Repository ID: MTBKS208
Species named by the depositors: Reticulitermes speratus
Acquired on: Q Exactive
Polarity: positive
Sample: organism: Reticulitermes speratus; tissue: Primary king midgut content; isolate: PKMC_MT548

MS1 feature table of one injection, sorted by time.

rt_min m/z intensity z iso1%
21.96 687.202 2.8e4 - -
21.98 544.421 4.9e4 - -
21.98 686.484 3.2e4 - -
21.98 341.905 2.8e4 - -
22.00 311.946 2.5e4 - -
22.00 746.563 2.3e4 - -
22.03 304.267 4.9e4 - -
22.06 681.253 3.3e4 - -
22.06 832.241 2.7e4 - -
22.06 286.927 2.3e4 - -
22.08 327.337 4.6e4 - -
22.08 267.961 2.4e4 - -
22.11 355.284 2.4e4 - -
22.11 323.957 2.3e4 - -
22.11 241.216 2.1e4 - -
22.15 480.426 4.1e4 - -
22.15 555.354 3.7e4 - -
22.15 378.209 2.6e4 - -
22.15 343.303 2.4e4 - -
22.15 504.390 2.3e4 - -
22.15 298.073 2.2e4 - -
22.15 387.028 2.1e4 - -
22.18 473.342 6.3e4 1 35
22.18 437.259 5.0e4 - -
22.18 396.233 3.5e4 - -
22.18 380.209 3.3e4 - -
22.18 687.202 2.5e4 - -
22.23 333.974 3.2e4 - -
22.28 384.838 2.5e4 - -
22.31 260.154 3.2e4 - -
22.31 917.572 3.1e4 - -
22.31 304.176 3.1e4 - -
22.31 241.204 2.9e4 - -
22.31 335.971 2.4e4 - -
22.31 480.234 2.4e4 - -
22.31 274.018 2.4e4 - -
22.33 357.300 4.3e4 - -
22.33 345.018 3.9e4 - -
22.33 354.337 3.9e4 - -
22.33 637.469 3.7e4 - -
22.33 660.468 3.7e4 1 63
22.33 330.977 3.6e4 - -
22.33 342.264 3.3e4 - -
22.33 300.024 3.1e4 - -
22.33 310.977 2.9e4 - -
22.33 723.361 2.4e4 - -
22.33 226.180 2.1e4 - -
22.33 338.907 2.1e4 - -
22.36 969.321 5.4e4 - -
22.36 916.411 4.1e4 - -
22.36 1037.312 3.6e4 - -
22.36 761.222 2.6e4 - -
22.36 320.207 2.6e4 - -
22.39 502.410 3.7e4 - -
22.39 345.131 2.6e4 - -
22.39 328.011 2.5e4 - -
22.39 415.342 2.2e4 - -
22.39 235.190 2.1e4 - -
22.43 533.341 6.7e4 - -
22.43 491.457 6.0e4 1 52
22.43 436.400 5.2e4 - -
22.43 349.997 3.5e4 - -
22.46 367.336 7.0e4 - -
22.46 342.963 3.0e4 - -
22.46 262.069 2.5e4 - -
22.46 335.222 2.3e4 - -
22.49 615.455 3.8e4 - -
22.49 323.957 2.2e4 - -
22.52 378.978 3.9e4 - -
22.52 304.271 2.2e4 - -
22.55 372.883 3.4e4 - -
22.55 321.206 2.8e4 - -
22.58 379.098 3.3e4 - -
22.58 681.253 2.8e4 - -
22.58 327.904 2.5e4 - -
22.58 565.363 2.2e4 - -
22.61 330.008 3.0e4 - -
22.61 343.303 2.7e4 - -
22.61 309.948 2.3e4 - -
22.65 593.442 3.7e4 - -
22.65 537.474 3.2e4 - -
22.65 308.013 2.5e4 - -
22.65 270.279 2.4e4 - -
22.65 318.227 2.1e4 - -
22.68 289.237 2.7e4 - -
22.68 326.997 2.2e4 - -
22.71 273.185 3.3e4 - -
22.71 833.241 3.2e4 - -
22.71 264.961 2.2e4 - -
22.71 226.012 2.2e4 - -
22.74 251.128 4.4e4 - -
22.74 658.510 3.2e4 - -
22.74 828.517 2.8e4 - -
22.74 345.940 2.7e4 - -
22.74 243.043 2.7e4 - -
22.74 298.878 2.1e4 - -
22.74 262.165 2.1e4 - -
22.78 422.327 6.4e4 - -
22.78 687.202 2.9e4 - -
22.78 517.350 2.7e4 - -
22.78 306.894 2.6e4 - -
22.78 311.013 2.5e4 - -
22.81 310.310 5.0e4 - -
22.81 550.259 3.8e4 - -
22.81 819.517 3.6e4 - -
22.81 317.936 2.9e4 - -
22.81 251.185 2.8e4 - -
22.81 285.298 2.7e4 - -
22.81 326.295 2.4e4 - -
22.81 380.948 2.3e4 - -
22.81 355.284 2.3e4 - -
22.83 571.429 3.8e4 - -
22.83 392.373 3.3e4 - -
22.83 372.883 3.3e4 - -
22.83 233.960 2.7e4 - -
22.83 401.764 2.5e4 - -
22.83 293.884 2.2e4 - -
22.86 468.304 7.4e4 - -
22.86 533.842 3.6e4 - -
22.86 282.905 2.9e4 - -
22.86 304.191 2.7e4 - -
22.86 318.227 2.3e4 - -
22.89 565.363 2.2e4 - -
22.91 423.777 3.8e4 - -
22.91 653.415 2.7e4 - -
22.91 373.901 2.1e4 - -
22.94 504.389 2.8e4 - -
22.94 274.018 2.2e4 - -
22.97 549.416 4.5e4 - -
22.97 960.595 2.2e4 - -
23.03 589.445 4.2e4 - -
23.03 425.914 3.0e4 - -
23.06 304.230 4.7e4 - -
23.06 794.325 2.3e4 - -
23.09 784.491 2.5e4 - -
23.09 291.991 2.2e4 - -
23.12 527.403 5.1e4 2 46
23.15 353.353 4.2e4 - -
23.17 319.299 6.9e4 - -
23.17 374.282 5.7e4 - -
23.17 518.405 3.0e4 - -
23.17 319.055 2.3e4 - -
23.17 697.442 2.1e4 - -
23.17 361.913 2.1e4 - -
23.20 605.486 3.9e4 - -
23.20 261.961 2.2e4 - -
23.23 256.227 3.7e4 - -
23.23 274.975 2.1e4 - -
23.25 409.271 3.7e4 - -
23.25 303.114 2.3e4 - -
23.28 352.916 2.6e4 - -
23.31 254.211 2.1e4 - -
23.35 505.390 3.7e4 2 82
23.37 326.996 2.2e4 - -
23.40 917.573 2.6e4 - -
23.40 332.068 2.3e4 - -
23.43 395.277 2.8e4 - -
23.46 483.377 4.0e4 - -
23.46 370.888 2.1e4 - -
23.48 386.399 3.3e4 - -
23.48 297.082 2.5e4 - -
23.48 555.354 2.3e4 - -
23.48 285.298 2.3e4 - -
23.51 441.334 2.4e4 - -
23.54 292.028 2.2e4 - -
23.57 660.505 7.3e4 - -
23.59 422.290 2.1e4 - -
23.62 314.943 2.6e4 - -
23.62 305.242 2.1e4 - -
23.65 512.331 3.6e4 - -
23.65 348.071 3.3e4 - -
23.65 260.154 2.6e4 - -
23.65 387.952 2.2e4 - -
23.67 832.241 3.0e4 - -
23.70 379.098 2.6e4 - -
23.73 461.363 2.7e4 2 68
23.73 555.354 2.4e4 - -
23.75 298.878 2.2e4 - -
23.78 254.881 2.4e4 - -
23.78 288.993 2.4e4 - -
23.78 356.909 2.3e4 - -
23.80 693.455 4.8e4 - -
23.80 709.428 3.7e4 - -
23.80 761.221 2.5e4 - -
23.80 702.537 2.5e4 - -
23.80 538.145 2.4e4 - -
23.80 313.143 2.2e4 - -
23.83 361.913 3.3e4 - -
23.83 323.957 2.5e4 - -
23.83 760.595 2.1e4 - -
23.86 336.326 9.0e4 1 22
23.86 860.668 3.8e4 - -
23.86 346.984 2.5e4 - -
23.86 245.175 2.2e4 - -
23.89 441.298 4.1e4 - -
23.89 321.206 2.3e4 - -
23.89 457.272 2.2e4 - -
23.92 533.843 3.1e4 - -
23.95 401.764 3.1e4 - -
23.95 302.233 2.2e4 - -
